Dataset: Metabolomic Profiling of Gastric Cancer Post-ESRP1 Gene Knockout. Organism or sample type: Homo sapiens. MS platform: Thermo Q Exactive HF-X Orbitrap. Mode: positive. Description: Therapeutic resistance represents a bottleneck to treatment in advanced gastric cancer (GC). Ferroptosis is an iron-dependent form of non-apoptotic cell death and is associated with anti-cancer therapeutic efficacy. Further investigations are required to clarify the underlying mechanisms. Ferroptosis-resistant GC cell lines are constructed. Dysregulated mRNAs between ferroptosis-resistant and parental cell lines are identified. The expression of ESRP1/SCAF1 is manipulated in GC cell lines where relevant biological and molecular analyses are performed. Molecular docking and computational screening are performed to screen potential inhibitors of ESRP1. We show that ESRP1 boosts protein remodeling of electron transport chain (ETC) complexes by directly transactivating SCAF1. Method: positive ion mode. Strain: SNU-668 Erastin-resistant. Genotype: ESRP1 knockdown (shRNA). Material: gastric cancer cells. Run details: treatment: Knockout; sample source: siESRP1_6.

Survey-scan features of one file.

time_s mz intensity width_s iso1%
453 271.9768 1.0e7 5 28
453 391.2800 8.3e6 12 -
453 367.2438 7.3e6 5 30
453 186.0358 6.6e6 5 -
453 436.9995 6.2e6 4 -
453 194.6529 6.0e6 6 -
453 446.1734 4.6e6 4 -
453 444.1760 4.5e6 4 -
453 216.0635 3.6e6 6 -
453 206.0873 3.5e6 6 -
453 302.0069 3.5e6 4 -
453 504.2334 3.0e6 3 -
453 262.9489 2.9e6 4 -
453 345.2745 2.4e6 4 -
453 401.2589 2.3e6 4 -
453 284.0205 1.4e7 5 -
453 183.0336 1.3e7 6 -
453 209.0518 1.3e7 6 -
453 247.1136 8.5e6 6 -
453 441.3080 6.0e6 4 38
453 418.9699 5.6e6 4 -
453 246.0226 5.5e6 6 -
453 224.0893 5.4e6 5 -
453 398.2665 5.4e6 5 -
453 161.0410 4.9e6 5 -
453 126.9990 4.8e6 5 -
453 400.2646 4.5e6 4 -
453 176.0323 4.4e6 6 -
453 326.0431 4.0e6 4 -
453 333.0480 3.6e6 3 -
453 276.9851 3.4e6 4 -
453 228.9890 3.1e6 4 -
453 100.9811 3.0e6 5 -
453 385.2454 2.9e6 3 -
453 361.9057 2.9e6 3 -
453 341.0360 2.8e6 4 -
453 279.9498 2.4e6 3 -
453 301.0109 2.1e6 3 -
454 280.9787 1.2e7 5 30
454 234.9289 1.2e7 4 -
